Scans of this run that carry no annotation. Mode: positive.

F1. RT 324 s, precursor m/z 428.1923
227.108/23 241.123/26 269.118/28 273.113/29 287.128/36
297.113/23 301.144/38 315.123/52 319.119/24 329.139/41
333.134/47 343.119/25 347.150/66 351.145/29 357.133/23
361.129/41 365.161/47 375.144/70 375.183/28 379.140/35
393.155/100 411.169/49

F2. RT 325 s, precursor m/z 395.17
173.097/35 203.107/33 211.112/39 215.107/41 229.123/42
243.102/35 243.138/41 253.123/36 257.118/40 271.133/60
285.150/41 299.129/51 313.144/45 317.140/53 331.155/64
345.136/36 349.167/33 359.150/60 363.152/40 377.162/71
378.198/64 395.174/100

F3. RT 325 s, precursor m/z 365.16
99.044/98 157.102/40 171.117/41 173.096/37 199.112/45
227.107/42 241.122/60 245.117/39 255.138/47 259.132/43
269.118/44 273.146/38 283.134/41 287.129/56 301.144/80
305.141/38 319.156/53 329.139/60 333.141/50 347.151/100
347.187/37 365.160/94

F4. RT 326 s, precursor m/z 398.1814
201.091/17 215.107/20 229.123/20 257.118/27 271.133/26
275.128/21 285.113/31 289.144/27 299.128/25 303.123/34
317.139/51 317.175/18 321.134/20 331.118/23 335.149/56
345.134/48 345.171/28 349.129/30 363.145/100 363.182/28
381.154/74 398.182/28

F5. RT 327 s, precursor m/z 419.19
95.049/6 111.044/5 121.065/7 135.081/6 145.101/6
161.097/6 163.076/5 173.097/6 211.112/5 223.113/6
239.108/5 267.138/6 295.133/8 309.148/6 313.145/6
327.160/6 341.139/6 355.155/7 383.151/6 387.149/9
401.161/12 419.185/100

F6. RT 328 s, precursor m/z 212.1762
152.144/45 170.154/100 212.176/76

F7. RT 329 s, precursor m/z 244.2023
152.144/30 170.154/100 212.176/37 244.205/11

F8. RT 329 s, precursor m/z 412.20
117.055/44 225.128/19 229.123/20 257.118/22 271.134/25
285.150/21 299.129/33 303.160/20 313.145/34 317.140/36
331.119/20 331.156/58 345.136/25 349.130/21 349.167/39
359.151/61 363.147/25 377.123/23 377.162/100 395.133/24
395.175/69 412.200/20

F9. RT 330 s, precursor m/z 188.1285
83.049/2 84.045/3 88.112/36 101.024/7 114.055/2
114.092/61 119.034/11 128.070/6 128.107/2 128.144/2
146.081/3 156.066/2 156.102/26 170.118/3 174.113/58
188.128/100

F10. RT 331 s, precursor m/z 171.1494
83.086/13 89.071/80 171.149/100

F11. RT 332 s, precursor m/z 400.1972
245.117/24 259.134/30 273.113/23 273.149/27 287.128/45
291.123/24 295.155/23 301.144/40 305.139/38 315.124/23
319.118/30 319.155/56 323.150/23 333.134/34 337.129/35
337.166/30 347.150/61 351.145/37 365.123/40 365.161/100
383.133/23 383.172/48

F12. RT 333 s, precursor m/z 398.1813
215.107/23 229.123/26 257.118/31 271.133/25 275.128/21
285.113/25 289.144/29 299.128/29 299.164/19 303.123/32
317.139/54 317.176/25 321.134/26 331.118/28 335.149/47
345.133/40 345.171/32 349.129/28 363.144/100 363.182/32
381.155/63 398.183/21

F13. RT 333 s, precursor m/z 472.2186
271.132/54 299.128/60 313.107/52 313.144/61 317.139/61
331.118/53 341.139/75 345.134/69 359.150/86 373.166/58
377.119/62 377.166/67 387.144/67 391.131/65 391.182/85
401.160/52 405.162/67 409.143/54 419.175/100 437.141/86
437.193/87 447.349/55

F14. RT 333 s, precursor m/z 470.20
269.118/39 287.128/33 297.149/28 311.128/35 329.139/41
343.155/39 347.150/30 357.134/55 371.149/50 375.145/52
385.125/30 389.159/61 393.156/32 403.136/39 407.176/49
417.149/66 417.195/28 421.149/49 435.164/100 447.348/34
453.177/50 470.200/36

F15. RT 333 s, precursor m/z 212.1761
110.097/3 138.091/3 152.144/45 170.154/100 171.149/8
180.102/3 212.176/77

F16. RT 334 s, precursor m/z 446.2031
231.102/49 245.118/52 255.102/52 259.097/42 273.113/60
287.128/65 291.123/63 301.107/50 305.139/53 315.123/62
319.117/49 319.154/46 333.134/87 347.150/56 351.145/75
361.129/72 365.160/67 379.140/89 383.173/57 393.155/100
397.154/57 411.170/100

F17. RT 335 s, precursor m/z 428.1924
117.055/32 241.122/20 269.118/23 273.113/27 287.129/38
301.108/20 301.144/27 305.138/22 315.123/40 329.139/30
333.134/42 343.118/21 347.150/53 351.145/26 357.133/22
361.129/41 365.161/43 375.144/50 375.183/24 379.140/37
393.154/100 411.165/41

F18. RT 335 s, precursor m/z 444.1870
89.060/59 117.055/88 133.086/56 243.102/38 257.117/37
271.132/34 285.112/40 289.108/41 303.123/52 331.118/65
331.155/39 345.134/43 349.129/75 359.112/39 363.144/66
377.123/70 381.153/44 391.139/71 391.178/44 395.129/61
409.146/100 427.156/41

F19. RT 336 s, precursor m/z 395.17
109.065/27 151.076/38 211.112/32 215.107/31 227.107/26
229.122/32 243.138/31 253.122/34 257.117/32 271.133/44
285.149/33 299.128/41 303.125/30 313.144/36 317.140/46
331.155/52 335.151/27 345.136/33 359.149/44 363.152/44
377.159/56 395.171/100

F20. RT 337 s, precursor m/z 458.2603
87.044/42 89.060/2 99.044/77 115.076/4 117.055/100
131.070/23 161.081/11 175.097/6 458.259/6

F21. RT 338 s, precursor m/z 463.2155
93.070/62 95.049/63 107.086/74 109.065/100 119.086/74
125.060/73 135.081/65 151.076/64 159.081/64 173.097/64
189.092/64 197.097/76 279.138/71 311.129/62 321.148/61
339.123/70 367.156/63 385.168/65 399.182/70 427.178/62
445.192/74 447.349/77

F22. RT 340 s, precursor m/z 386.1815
101.060/35 117.055/35 203.107/17 217.123/20 231.102/24
245.118/25 259.133/27 263.128/21 273.112/30 277.143/22
287.127/29 291.123/44 305.138/56 309.133/29 319.117/35
323.149/48 333.133/48 333.170/28 337.129/38 351.144/100
351.181/26 369.154/53

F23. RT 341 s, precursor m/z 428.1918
89.060/34 127.076/44 231.103/25 241.123/25 269.118/30
273.113/25 287.128/32 297.112/25 301.108/27 301.144/34
305.139/27 315.123/54 329.139/36 333.134/50 347.150/58
351.145/33 361.129/48 365.161/53 375.144/57 379.139/51
393.155/100 411.167/56

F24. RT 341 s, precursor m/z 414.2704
83.049/5 87.044/5 89.060/100 101.060/12 115.075/97
127.075/57 131.070/2 133.086/64 145.086/2 177.112/32
189.112/2 221.139/3 265.165/2 277.165/2 283.175/4
365.217/28 397.242/3

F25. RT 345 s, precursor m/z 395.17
215.107/30 225.128/29 227.107/30 229.123/36 243.102/32
243.138/39 253.122/29 257.118/42 271.133/46 285.113/34
285.149/45 299.129/50 313.144/44 317.139/50 331.154/59
345.136/35 349.166/30 359.150/46 363.148/35 377.159/66
378.157/30 395.172/100

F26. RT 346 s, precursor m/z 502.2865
87.044/46 99.044/60 117.055/100 131.070/24 161.081/10
175.097/6 502.286/5

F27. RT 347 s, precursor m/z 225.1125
91.054/4 109.101/4 119.086/14 137.060/5 137.096/3
147.081/92 165.091/100 175.076/3 193.086/7 211.097/6

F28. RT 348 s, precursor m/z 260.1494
119.086/4 147.081/42 165.091/100 175.076/3 193.086/28
211.097/44 225.113/18

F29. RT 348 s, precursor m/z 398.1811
229.122/26 257.117/32 271.133/27 275.128/26 285.112/28
285.149/23 289.143/30 299.128/23 299.164/24 303.123/46
317.139/62 317.175/30 321.134/32 331.118/27 335.149/57
345.133/36 345.170/48 349.129/36 363.144/100 363.182/49
381.155/76 381.193/24

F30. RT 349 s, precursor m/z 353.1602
119.086/38 157.102/39 159.117/38 161.096/35 173.097/50
187.112/38 201.091/37 201.127/37 215.107/54 229.123/64
243.138/41 247.132/35 257.118/57 271.133/34 275.128/70
289.144/67 303.124/38 307.155/43 317.139/60 321.137/38
335.150/81 353.160/100

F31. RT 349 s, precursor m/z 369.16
109.065/58 119.086/55 137.060/94 157.102/55 161.097/58
171.117/56 173.097/63 175.075/55 189.092/72 203.107/69
217.122/76 227.108/54 231.102/83 245.117/100 259.134/58
273.113/91 277.108/55 291.123/91 305.139/73 319.119/57
333.133/76 351.145/92

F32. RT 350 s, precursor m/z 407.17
159.081/13 227.107/15 237.129/14 241.122/16 255.139/19
269.117/15 271.133/13 283.133/20 297.149/14 301.144/19
311.128/18 315.159/15 325.143/17 329.140/18 343.155/22
347.151/15 357.133/15 361.166/14 371.148/18 375.150/19
389.156/31 407.170/100

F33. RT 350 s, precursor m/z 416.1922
215.108/31 243.102/40 257.118/33 261.112/43 275.128/44
289.107/32 289.144/28 293.139/28 303.123/62 307.118/32
307.154/29 317.139/41 321.134/61 331.118/33 335.149/69
339.144/43 349.129/54 353.160/54 363.144/62 367.139/65
381.154/100 399.165/45

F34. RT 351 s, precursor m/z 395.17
145.101/33 157.101/31 187.112/31 211.113/33 215.107/36
225.128/31 229.122/42 243.139/35 257.118/47 271.133/50
285.149/42 289.144/34 299.128/48 313.143/34 317.139/49
331.155/60 345.135/32 349.168/35 359.150/47 363.152/32
377.161/66 395.170/100

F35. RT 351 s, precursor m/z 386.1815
189.091/19 217.122/22 231.102/28 245.118/31 259.133/25
273.113/37 277.107/20 277.141/19 287.128/24 291.123/52
301.107/19 305.139/61 305.174/21 309.133/30 319.118/40
323.149/54 333.133/52 333.170/32 337.128/45 351.144/100
351.182/27 369.155/56

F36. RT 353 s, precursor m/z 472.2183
117.055/37 127.076/43 299.128/42 313.143/48 317.139/38
331.155/45 341.139/41 345.134/45 359.150/71 363.145/37
373.165/41 377.118/36 377.163/49 387.145/43 391.130/39
391.181/56 405.158/59 419.172/69 423.171/36 437.136/39
437.188/100 447.348/42

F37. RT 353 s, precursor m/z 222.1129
105.070/86 122.097/7 130.065/4 148.076/100 190.086/4
208.097/9 222.113/22

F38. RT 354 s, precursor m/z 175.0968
83.049/18 88.022/3 97.065/14 111.044/90 115.075/100
129.055/52 130.032/2 143.070/29 161.081/25

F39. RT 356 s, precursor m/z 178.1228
105.070/100 122.096/51 178.123/10

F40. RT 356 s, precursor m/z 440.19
285.112/33 299.127/39 313.143/29 317.139/35 327.123/36
327.159/25 331.118/23 341.143/25 341.171/26 345.134/46
359.149/58 359.187/28 363.143/31 373.127/29 377.160/45
387.138/47 387.189/36 391.136/40 405.149/100 405.193/39
423.162/65 440.196/32

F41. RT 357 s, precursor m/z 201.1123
83.049/27 101.060/84 109.101/3 111.044/100 129.055/74
137.096/3 147.065/33 155.107/4 183.102/4 201.112/73

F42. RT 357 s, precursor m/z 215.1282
83.049/18 97.065/12 101.060/4 111.044/100 115.075/40
129.055/51 137.096/2 143.070/35 147.065/3 161.081/27
183.102/2 215.128/88

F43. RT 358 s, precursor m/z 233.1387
83.049/17 97.065/10 101.060/9 111.044/100 115.075/68
129.055/37 143.070/41 147.065/4 161.081/27 201.112/26
215.128/9

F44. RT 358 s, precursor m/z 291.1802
83.049/8 101.060/30 111.044/48 129.055/36 137.096/2
147.065/18 183.102/6 201.112/100 273.170/29

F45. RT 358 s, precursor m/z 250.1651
83.049/12 97.065/10 101.060/8 111.044/100 115.075/64
129.055/46 143.070/75 147.065/7 161.081/89 183.102/3
201.112/87 204.102/2 205.122/5 215.128/49 218.082/2
233.139/10

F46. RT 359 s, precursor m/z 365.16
99.044/23 157.102/23 159.066/19 171.117/20 185.133/20
199.112/25 227.107/27 241.122/27 245.117/18 255.139/18
259.133/22 269.118/24 287.128/34 301.144/25 301.180/18
319.155/22 329.138/26 329.176/19 333.141/30 347.150/47
347.187/18 365.159/100

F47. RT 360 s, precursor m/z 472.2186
89.060/93 99.081/47 103.039/87 117.055/79 133.086/59
299.128/53 313.144/46 317.139/43 331.154/53 341.138/58
359.150/72 363.145/41 377.118/44 377.164/66 387.143/53
391.180/63 401.159/44 405.157/99 419.171/75 423.171/56
437.188/100 447.349/53

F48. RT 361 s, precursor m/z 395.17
164.071/51 171.117/32 173.096/31 196.097/38 211.113/33
215.108/30 229.123/47 243.138/31 253.124/35 257.117/43
271.133/42 285.149/38 289.144/37 299.128/48 313.143/41
317.139/58 331.155/49 335.150/31 345.134/31 359.149/36
377.158/53 395.171/100

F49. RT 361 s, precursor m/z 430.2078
89.060/36 229.123/36 257.118/40 275.128/40 285.112/45
289.144/49 299.127/47 303.123/60 317.139/77 321.134/36
331.154/48 335.112/39 335.149/83 345.134/53 349.165/65
353.161/39 363.145/75 367.178/47 377.160/71 381.158/64
395.132/47 395.175/100

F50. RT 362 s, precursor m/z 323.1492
95.049/22 109.065/27 145.101/24 157.102/32 159.117/27
161.096/24 171.117/32 175.112/27 199.112/24 203.107/31
217.122/39 227.107/22 231.102/26 231.138/30 245.117/40
259.133/37 263.128/29 277.144/34 287.128/25 305.138/58
305.175/24 323.149/100

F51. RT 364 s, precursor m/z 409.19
119.086/26 171.117/29 211.112/29 215.108/27 229.122/29
243.138/30 253.124/28 267.138/31 271.133/33 285.148/36
299.128/32 313.144/41 317.139/31 327.160/34 331.117/33
331.155/32 345.173/35 359.152/29 373.166/42 377.167/43
391.181/44 409.191/100

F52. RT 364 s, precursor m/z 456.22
269.118/41 283.133/47 315.123/51 315.160/42 329.138/52
343.118/43 343.155/59 347.150/44 357.172/53 361.128/63
361.165/62 375.144/71 375.182/53 389.166/67 393.150/49
403.137/43 403.180/83 407.124/43 421.147/79 421.197/100
439.157/44 447.346/45

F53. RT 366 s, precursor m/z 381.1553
171.117/33 173.096/34 187.112/34 215.108/38 229.122/42
243.102/34 257.118/47 271.134/30 275.128/33 285.113/41
285.149/33 289.144/29 299.164/35 303.123/44 317.139/34
317.178/37 335.149/29 345.171/33 349.128/31 363.145/43
363.182/31 381.154/100

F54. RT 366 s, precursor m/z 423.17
109.065/73 119.086/68 157.101/71 173.096/69 183.117/69
225.128/72 229.123/75 239.108/69 253.123/66 267.139/65
271.132/69 281.117/65 285.112/75 299.127/100 299.164/71
313.143/80 327.122/78 327.160/78 345.133/79 391.138/67
405.145/80 405.192/78

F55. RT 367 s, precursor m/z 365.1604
171.117/21 173.096/24 199.112/27 213.128/25 217.122/21
227.107/31 241.122/30 245.117/22 255.138/20 259.133/24
269.118/25 273.149/24 283.134/20 287.128/32 301.144/32
305.139/23 319.154/29 329.138/24 329.176/22 347.149/40
347.186/27 365.159/100

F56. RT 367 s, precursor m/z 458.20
109.065/40 257.118/39 271.132/41 285.113/40 299.128/51
303.123/41 317.139/64 331.118/43 345.134/75 349.129/43
359.149/45 363.145/90 373.169/39 377.160/68 391.137/81
395.172/50 405.148/70 405.193/44 409.146/64 423.163/100
441.177/49 447.347/38

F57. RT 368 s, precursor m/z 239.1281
85.029/87 95.086/46 97.065/39 107.086/45 109.065/19
113.096/17 121.065/26 123.081/23 125.096/100 137.096/92
139.076/36 153.091/24 155.107/24 161.096/50 163.076/36
179.107/70 181.086/18 193.123/20 197.117/30 203.107/27
221.118/72 239.128/59

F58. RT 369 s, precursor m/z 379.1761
109.065/31 157.101/37 171.117/33 185.096/31 199.112/34
227.108/35 241.123/46 255.139/46 269.118/35 269.153/32
273.149/36 283.133/50 287.129/44 297.148/31 301.144/54
315.159/55 319.156/32 333.171/42 343.156/51 347.150/36
361.166/73 379.176/100

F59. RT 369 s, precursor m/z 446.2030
109.065/46 231.102/49 245.118/57 273.113/59 287.128/54
291.123/57 301.107/61 305.139/67 315.123/51 319.118/73
319.155/47 333.134/93 337.129/52 347.153/49 351.144/99
361.128/70 365.161/80 369.156/55 379.138/99 393.152/71
397.150/90 411.168/100

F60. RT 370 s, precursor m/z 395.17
119.086/19 157.101/20 171.117/20 185.096/20 215.107/17
229.123/24 243.139/20 253.123/20 257.118/22 271.133/26
285.149/21 289.144/17 297.185/27 299.128/28 303.160/17
313.143/21 317.139/29 331.155/25 345.134/19 359.150/24
377.159/35 395.174/100

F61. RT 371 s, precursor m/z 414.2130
273.148/36 287.128/37 301.107/36 301.143/49 305.139/34
315.159/39 319.118/47 319.155/49 329.139/35 333.133/46
333.170/61 337.128/36 347.149/56 351.144/52 351.181/38
361.165/74 365.123/42 365.161/41 379.138/62 379.176/100
397.149/35 397.195/44

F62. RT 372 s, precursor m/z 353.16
133.102/41 159.117/40 161.096/45 173.096/53 187.112/56
201.091/46 201.128/49 215.108/58 229.123/72 233.116/40
243.138/40 247.133/51 257.118/51 271.133/42 275.128/75
289.144/80 307.154/55 317.138/48 321.136/43 335.150/80
336.151/40 353.156/100

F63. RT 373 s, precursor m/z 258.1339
107.086/10 135.081/28 139.076/6 147.081/4 163.076/100
167.071/44 181.086/3 191.071/28 209.081/14 223.097/65
223.133/2 227.092/7 241.107/39

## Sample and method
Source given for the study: environmental samples
Instrument: Q Exactive
Sample: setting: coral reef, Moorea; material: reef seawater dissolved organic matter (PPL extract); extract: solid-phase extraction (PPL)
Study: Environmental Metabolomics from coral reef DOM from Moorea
